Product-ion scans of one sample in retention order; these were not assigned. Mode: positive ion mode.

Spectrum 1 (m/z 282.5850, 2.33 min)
strong (>30%): 247.1744 263.1648 265.2013
medium (5-30%): 100.0270 109.0758 111.1348 113.1310 123.1175 133.1304 139.0638 149.0919 163.1576 177.0429 179.1328 184.1780 185.1264 195.1433 203.9905 205.2521 219.0216 223.0560 245.1387 248.1536 256.0468 260.0094 264.0455 266.2453 280.7404

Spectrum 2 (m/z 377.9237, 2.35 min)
strong (>30%): 159.0041 171.0959 251.1449 253.1510
medium (5-30%): 130.9908 155.0661 156.9990 168.9156 169.1677 173.0871 195.0334 197.1148 212.0843 223.0720 224.1169 249.2086 250.0916 252.1068 255.3031 271.2108 295.2126 299.9832 307.3031 309.2219 332.0955 333.1898 334.1243 358.0206

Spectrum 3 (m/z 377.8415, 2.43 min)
strong (>30%): 157.0768 197.1661 199.0890 251.1631 253.1081
medium (5-30%): 131.1050 143.1526 158.0217 159.0978 171.0515 185.0901 186.9279 189.1467 201.0400 231.0843 238.1171 239.1187 252.0423 252.2094 253.2840 283.2323 293.1672 295.1585 296.9603 332.2362 348.2582 358.1728 359.0900

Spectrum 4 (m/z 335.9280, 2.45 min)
strong (>30%): 133.1413 145.9906 165.9855 181.9388 190.0219 192.8656 198.9582 208.9593 212.0503 221.0807 221.9851 237.9763 249.9778 252.0110 265.0656 275.0398 279.0136 291.0930 292.0396 293.1463 294.0957 295.2658 298.7479 306.1781 316.0061 319.1899 329.9595 331.0441

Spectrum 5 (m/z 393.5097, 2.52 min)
strong (>30%): 251.1283 268.1257 269.0980 270.0520 335.1309 375.2576 376.3250
medium (5-30%): 171.0800 199.0958 211.1133 225.1157 225.9278 230.0841 249.1037 253.0853 267.1489 279.0763 281.0824 293.2570 311.2602 322.2297 333.0989 347.8414 349.2094 352.1804 365.9576 369.8810 371.8300

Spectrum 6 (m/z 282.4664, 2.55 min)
strong (>30%): 247.1712 248.1721 265.2263
medium (5-30%): 111.0739 113.0101 125.0452 126.0651 151.1440 163.1273 164.0532 165.1794 171.0222 173.9904 177.1640 191.1157 196.1470 211.0531 223.0575 225.1930 227.0844 238.9596 245.2843 246.0990 254.0743 263.1887 264.1525 264.2891 266.0842

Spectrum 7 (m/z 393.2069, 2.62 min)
strong (>30%): 199.2029 268.1627 269.1094 376.2092 377.3028
medium (5-30%): 134.1138 149.0177 166.9710 224.0843 225.1423 225.8664 242.1122 250.9773 251.1984 267.1538 270.0981 279.1302 279.9095 281.0888 335.0194 335.2739 336.1912 350.2385 357.1302 362.3655 365.2097 373.9506 375.1732

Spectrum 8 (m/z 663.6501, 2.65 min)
strong (>30%): 495.2731 551.2872 552.2452 607.2854
medium (5-30%): 314.2093 333.1139 334.2064 338.1467 378.0845 442.0552 496.2003 542.0847 549.2226 553.0929 553.3776 586.1105 603.9493 606.9019 608.3790 610.5846 616.2059 617.6624 618.7424 621.8978 644.0110 644.9436 648.3315
weak (<5%): 597.8080

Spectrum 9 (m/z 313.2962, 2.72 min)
strong (>30%): 109.1468 155.0166 173.1137 175.0530 211.1832 227.2108 231.1467 240.1781 256.9553 257.1811 267.0240 268.1161 277.1644 295.2827 296.3274 307.1465 311.2133
medium (5-30%): 136.8974 190.9278 207.0533 210.9599 225.0533 237.1543 238.1174 283.7715 292.8043 297.0604 298.1479

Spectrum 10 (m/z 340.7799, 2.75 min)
strong (>30%): 125.0217 171.0664 176.9595 178.9906 190.9502 200.1469 228.7738 236.1783 247.2386 263.9919 265.2636 270.1475 276.9280 284.1156 293.2139 303.0843 312.0573 315.7574 319.2438 321.0637 321.2803 322.2767 323.2917 324.0928 338.8385 339.2480
medium (5-30%): 307.0846 311.8655

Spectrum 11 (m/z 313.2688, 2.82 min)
strong (>30%): 103.0503 111.0531 157.0219 165.1155 187.0749 237.0175 239.0847 252.1781 253.0221 258.1984 267.1844 269.0840 272.1468 275.7715 277.0522 281.1467 293.9998 295.0789 297.0663
medium (5-30%): 130.1150 177.0225 197.9910 202.9594 205.0841 214.1118 228.2718 270.0255 290.9311

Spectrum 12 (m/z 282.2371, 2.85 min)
strong (>30%): 149.1255 245.0940 247.1793 263.1554 265.2096
medium (5-30%): 109.1448 123.0655 135.0728 141.9922 151.1617 160.0662 163.0165 167.1054 177.1397 182.0234 191.0846 195.2294 196.9906 207.2383 221.0863 225.0962 239.2089 246.0082 253.0532 255.7407 262.0075 264.2335 266.0838

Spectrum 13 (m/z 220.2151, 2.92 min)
strong (>30%): 201.1987 202.1084
medium (5-30%): 121.9906 126.1367 132.9906 161.1465 202.7666

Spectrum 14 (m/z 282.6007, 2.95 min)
strong (>30%): 135.0984 247.1743 263.1933 265.2013
medium (5-30%): 111.1405 126.8980 136.0817 137.0555 144.9841 146.9727 149.0851 153.0214 167.2048 181.0936 181.8657 184.2094 189.2409 191.1153 195.0085 199.1346 218.9976 235.0529 244.9607 245.2225 248.1842 259.9953 264.0823 266.3039

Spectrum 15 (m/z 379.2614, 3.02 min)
strong (>30%): 130.9789 159.0882 171.1789 199.0458 213.0669 252.1666 253.2047 293.1738 309.0848 310.3342 334.0512 361.2238 363.3574
medium (5-30%): 149.0216 157.0868 181.0507 197.1066 211.1170 224.1466 239.0963 240.1458 290.0887 295.1087 305.2094 321.2359 339.0327 356.2795 367.7121

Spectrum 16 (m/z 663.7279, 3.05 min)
strong (>30%): 551.2207 607.2974
medium (5-30%): 353.9599 495.2220 496.2906 511.0141 527.8031 533.6470 549.4604 552.0546 552.3257 553.2954 570.4916 607.5818 608.3579 615.4092 616.1311 625.7549 627.1174 629.8059 634.7054 640.6470 644.8921 645.7238 646.2484 646.7893 647.1285 656.2767

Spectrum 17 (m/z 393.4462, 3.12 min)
strong (>30%): 211.1265 251.0608 268.1235 269.1071 335.0493 375.2864 376.2683 377.0988
medium (5-30%): 148.9903 199.8656 237.0683 255.0996 265.1658 267.0839 268.8392 328.9308 335.2690 336.0393 338.3050 348.0748 349.0753 349.9910 352.1087 361.3083 374.2092 377.3923 378.2097 379.1730

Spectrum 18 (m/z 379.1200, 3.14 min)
strong (>30%): 157.1006 159.1093 185.0531 252.1145 253.1552 293.2001 334.1495 363.2769
medium (5-30%): 144.9971 158.0705 176.0531 199.2143 201.0931 206.0531 213.1099 251.0403 281.0865 295.1457 309.1757 311.2181 333.0268 336.1474 338.9598 343.1328 357.0514 362.1089 362.4029 377.1149

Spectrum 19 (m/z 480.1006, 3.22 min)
strong (>30%): 135.1156 225.0216 249.0217 265.1938 304.0536 309.1168 328.9905 333.1189 336.1707 358.8032 400.8969 421.1665 425.9214 426.3979 435.7972 440.0724 444.1114 447.4281 455.4313 460.0834 461.8704 462.2886 463.0182 463.6747 464.1581 471.4288 478.5273
medium (5-30%): 462.7471

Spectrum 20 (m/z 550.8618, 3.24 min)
strong (>30%): 314.3656 319.0220 334.0824 338.1870 390.2009 413.4906 436.0852 438.9840 447.7984 448.2100 458.8657 481.8662 486.1472 486.9241 489.4907 489.7169 490.8542 501.8989 506.1413 506.3089 509.0533 518.5226 531.0931 533.1868 535.2819 537.8029 540.4318 548.4281

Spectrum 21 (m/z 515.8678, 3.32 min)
strong (>30%): 334.0762 336.0265 337.1686 496.1692 497.2135 498.1813
medium (5-30%): 226.1112 329.8611 334.2520 335.0762 335.8035 350.2416 356.2702 377.0155 385.1171 402.9594 426.9427 439.9318 442.1706 468.1754 471.4906 474.1032 477.9387 484.5860 492.4909 493.8004 499.0750 505.0531

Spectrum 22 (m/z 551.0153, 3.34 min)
strong (>30%): 308.0843 334.1631 354.1616 489.9248 497.6689 514.0591 515.1639 516.2261 524.2003 526.9224 532.1388 533.1659 533.8170 534.1088
medium (5-30%): 201.9281 339.0841 407.9647 472.0231 472.7410 476.7945 480.0518 487.9462 506.0891 517.0842 519.3278 531.0461 540.9281 549.1476

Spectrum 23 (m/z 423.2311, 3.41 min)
strong (>30%): 237.9906 254.8034 273.1157 307.3034 312.3032 331.9905 334.0843 362.0955 363.8991 378.9906 388.9583 392.2121 399.3569 400.7051 401.0522 402.1483 403.9004 405.1551 405.3161 405.8345 406.1887 407.2510 411.8967
medium (5-30%): 121.1396 212.1152 308.0640 383.7405 404.4827

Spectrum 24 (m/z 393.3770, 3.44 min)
strong (>30%): 268.1048 269.1123 375.0213 376.1942
medium (5-30%): 134.1094 148.9776 152.9904 198.1350 224.0636 225.0521 239.2424 251.2407 262.2093 267.1121 280.0643 290.8346 291.1155 331.1156 335.0477 336.2256 345.0842 347.0668 353.8345 373.4477 373.9504 374.1359 377.2337 384.2773

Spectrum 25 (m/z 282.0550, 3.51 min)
strong (>30%): 149.0860 237.0294 245.1497 247.1641 263.3261 265.2906
medium (5-30%): 120.9801 133.1435 135.1586 137.0541 163.1790 173.2147 177.0671 181.0822 184.1714 197.1154 199.2091 209.9218 235.9594 238.0186 251.9334 252.9247 259.8262 262.0977 263.0309 264.1135 270.1793 278.2093

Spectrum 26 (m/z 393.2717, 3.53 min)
strong (>30%): 171.0733 195.1888 268.1647 269.0596 309.2285 312.0220 335.2244 346.9635 374.9621 375.1511 376.2592
medium (5-30%): 149.0766 199.0865 213.0906 242.1771 247.1790 251.1494 279.7487 293.0973 296.3655 313.1779 322.1821 332.8540 335.8972 349.9914 377.2907 382.4553 384.7442

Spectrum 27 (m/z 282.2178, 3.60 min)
strong (>30%): 137.1284 247.1312 263.1699 264.0016 265.1569
medium (5-30%): 107.0535 109.0410 111.0255 138.9707 141.0844 149.1337 156.1260 164.9619 168.0755 171.1291 175.1746 177.0957 191.0713 207.0530 207.9894 209.0487 245.0994 248.1786 260.7095 261.0249 262.1074 262.2939 262.7482

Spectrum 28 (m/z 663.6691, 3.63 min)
strong (>30%): 551.2043 607.3320
medium (5-30%): 334.1017 336.0804 495.2333 496.1292 549.2456 552.2440 552.5098 553.2102 557.8715 591.8967 600.9746 608.2935 608.5012 608.7589 618.1206 620.3348 622.4074 627.7753 641.9662 644.6778 652.8655
weak (<5%): 551.7101 604.2463 627.1712 635.9672 639.2097

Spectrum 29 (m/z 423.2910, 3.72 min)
strong (>30%): 185.8969 215.8971 290.9655 310.1714 362.1572 364.0222 381.1351 383.2720 387.9891 389.1467 390.0317 392.1261 403.7137 405.1278 405.6526 405.9544 406.0896 407.0407 420.7719
medium (5-30%): 225.9907 249.9594 294.2406 309.1779 312.1779 336.2016 346.8344 377.7805 409.7547

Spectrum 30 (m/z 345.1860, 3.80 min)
strong (>30%): 313.0532
medium (5-30%): 169.0730 215.1643 245.9428 314.1193 326.0964 327.1156
weak (<5%): 299.2327

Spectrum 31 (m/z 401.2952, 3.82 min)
strong (>30%): 133.0608 145.0707 189.0241 239.0970 254.9173 313.1648 339.0623 357.1981 381.9873 383.1770 384.1231 384.9320 385.1557
medium (5-30%): 177.0734 195.0501 207.0537 211.9834 215.1035 222.0532 249.1106 295.1089 325.0848 365.1097 369.1752 373.0882 375.0321 380.7718 389.4705

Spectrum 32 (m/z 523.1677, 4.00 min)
strong (>30%): 189.0218 267.9637 316.0857 321.9592 377.2422 415.1156 451.1382 468.9286 483.0686 486.0491 489.7420 492.2780 493.8666 500.1583 503.9138 504.6781 505.2232 506.1581
medium (5-30%): 151.0220 250.0846 280.1155 336.0843 352.9963 413.0872 463.9284 481.0612 489.0550 504.1542

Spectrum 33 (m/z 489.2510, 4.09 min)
strong (>30%): 145.1136 177.0831 189.0914 215.0750 239.0836 251.1560 295.1447 339.1687 383.1848 401.1913 445.2254
medium (5-30%): 188.8649 195.1310 207.0543 207.2076 221.0460 222.1119 283.1602 313.1039 322.0337 357.1715 402.0415 427.2224 444.0551 446.1885 470.2048 471.1700 472.2292

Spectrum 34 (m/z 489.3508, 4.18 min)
strong (>30%): 145.1274 171.1275 177.0274 215.0931 239.1355 251.0651 283.0998 295.1622 401.1444 445.1464 471.1251
medium (5-30%): 189.0029 221.0792 259.1391 314.9847 325.9814 327.0224 334.0613 357.0928 376.3032 383.0755 429.9587 441.1424 445.2606 454.9764 470.1075 471.8555 472.0910

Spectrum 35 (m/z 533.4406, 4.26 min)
strong (>30%): 177.0829 189.0235 195.0978 215.0900 221.1051 239.1248 283.1218 295.1176 339.1758 445.2374 489.2460 515.1518
medium (5-30%): 150.9953 175.0054 176.8476 206.9922 251.0849 252.0540 259.0428 383.1519 401.1350 427.1937 446.1256 471.1793 490.0801 490.5854 501.2381 516.2168

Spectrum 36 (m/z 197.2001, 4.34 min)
strong (>30%): 137.0563 153.0576 179.1394
medium (5-30%): 151.0833

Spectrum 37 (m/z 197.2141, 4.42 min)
strong (>30%): 136.0845 152.9001 153.1361 161.1774 176.9443
medium (5-30%): 174.9595 179.2083

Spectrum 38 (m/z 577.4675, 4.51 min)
strong (>30%): 558.0070 559.0132
medium (5-30%): 177.0281 189.0636 221.0178 239.0963 265.0068 378.1173 427.0468 451.9484 474.0526 489.1164 495.9910 514.0224 515.0036 517.1085 528.9080 533.2360 540.0269 541.0062 560.0000 561.1166
weak (<5%): 295.1232 445.1846 466.0178 489.3739 516.0552 537.9926

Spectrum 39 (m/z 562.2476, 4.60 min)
strong (>30%): 525.9711 543.9881 544.9454
medium (5-30%): 482.0124 483.0095 500.0084 501.0617 526.9910 527.9525
weak (<5%): 460.0474

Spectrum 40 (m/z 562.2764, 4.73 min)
strong (>30%): 525.9496 543.9969 545.0484
medium (5-30%): 386.1013 482.0322 500.0277 500.9818 502.0159 515.9391 520.1204 527.0197 528.1075 543.0388 546.0173
weak (<5%): 483.0529 526.1163

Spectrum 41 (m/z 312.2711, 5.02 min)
strong (>30%): 143.0679 145.1258 167.8655 176.9934 187.2094 188.9845 212.1158 227.0653 246.9281 267.9737 271.0665 284.0839 293.1714 296.1157 298.8632 301.9909
medium (5-30%): 139.1155 149.9593 166.1783 192.1155 233.2404 235.9598 252.0503 277.1490 284.9904 291.9279 295.0019 310.2717

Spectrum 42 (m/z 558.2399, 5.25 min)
strong (>30%): 470.0658 471.0678 514.0529
medium (5-30%): 457.0738 472.0844 482.0542 496.0784 497.0729 498.0158 515.0679 540.0209 541.0159 542.0151
weak (<5%): 516.0479

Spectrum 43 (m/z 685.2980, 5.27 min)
strong (>30%): 354.1077
medium (5-30%): 354.9583 355.1373 535.3369 558.0208 559.0527 572.0441 586.0686 666.3209 667.2158 668.2827
weak (<5%): 666.9113

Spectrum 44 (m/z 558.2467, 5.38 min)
strong (>30%): 498.0291 540.0471 541.9717
medium (5-30%): 233.0633 324.0903 454.1013 456.0440 458.0225 470.0483 470.9483 471.1737 477.9973 496.0524 497.0695 499.1190 512.8074 513.0660 514.0416 515.0518 516.0580 520.9988 521.7124 537.8676 539.0583 539.2379 540.7500 541.0237 541.2612

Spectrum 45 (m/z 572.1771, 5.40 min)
strong (>30%): 470.0481 512.0354 513.1235 552.3212 553.1955 554.0685 555.1346 556.0300 562.8587
medium (5-30%): 267.1729 385.0378 404.9477 430.0128 441.3866 461.0479 472.0307 491.1726 494.0839 514.0771 517.9697 533.5138 535.2983 542.3153 553.7990 561.7122 562.1609 564.0548 565.3193

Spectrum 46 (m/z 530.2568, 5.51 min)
strong (>30%): 442.0394 443.0381 450.0430 468.0255 485.9927 486.9909 488.0760 518.8877 519.2429 519.6191
medium (5-30%): 424.1123 426.0285 451.0209 468.9995 488.4349 488.8455 490.0678 490.8680 491.4666 504.8584 509.2515 511.0382 512.0063 512.9484 518.2919 519.9366 520.3722 520.8517

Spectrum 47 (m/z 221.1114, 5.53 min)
strong (>30%): 122.1154 150.9679 156.9278 175.0279 179.0385 190.9314 193.0824 203.2114 205.9207
medium (5-30%): 121.0508 135.9714 145.8337 147.1447 149.0836 173.0221 176.9626 177.1481 202.9587

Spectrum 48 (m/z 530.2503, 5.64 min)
strong (>30%): 405.1241 450.0214 485.0427 493.9753 497.1150 511.0839 512.2104 513.1836 514.0640
medium (5-30%): 298.0315 404.1418 435.1489 437.9330 441.9059 442.1766 449.0695 451.9972 456.8941 470.0573 482.9328 485.9977 493.1628 498.1896 501.1050 505.7182 508.1161 511.2146 511.9592

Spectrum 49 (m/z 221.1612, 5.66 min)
strong (>30%): 193.0206 195.0219 201.0578
medium (5-30%): 137.1138 157.9594 159.1158 161.0989 175.1155 185.0222 193.2241 204.9585

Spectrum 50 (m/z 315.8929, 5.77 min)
strong (>30%): 151.0315 198.0421 298.0641
medium (5-30%): 123.0619 180.0447 200.0547 249.0731 250.0339 255.1092 256.0372 267.0680 269.0808 270.2164 280.1313 297.1520

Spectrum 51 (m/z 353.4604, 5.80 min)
strong (>30%): 236.0400 334.1409 335.1376 336.1760
medium (5-30%): 207.9886 215.0320 228.1278 233.0620 233.9900 240.0739 250.1335 259.1375 266.9648 276.1039 277.0071 288.0091 294.0474 299.0327 305.9330 311.9918 316.1156 316.9003 317.0556 318.0827 323.9398 331.1475 333.3319 337.1927

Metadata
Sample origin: Fungi
MS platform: amaZon X
Preparation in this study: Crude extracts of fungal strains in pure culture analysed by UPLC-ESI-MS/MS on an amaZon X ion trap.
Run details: setting: root endosphere isolate; method: UPLC-ESI-MS/MS, amaZon X; material: crude extract of pure fungal culture
Project: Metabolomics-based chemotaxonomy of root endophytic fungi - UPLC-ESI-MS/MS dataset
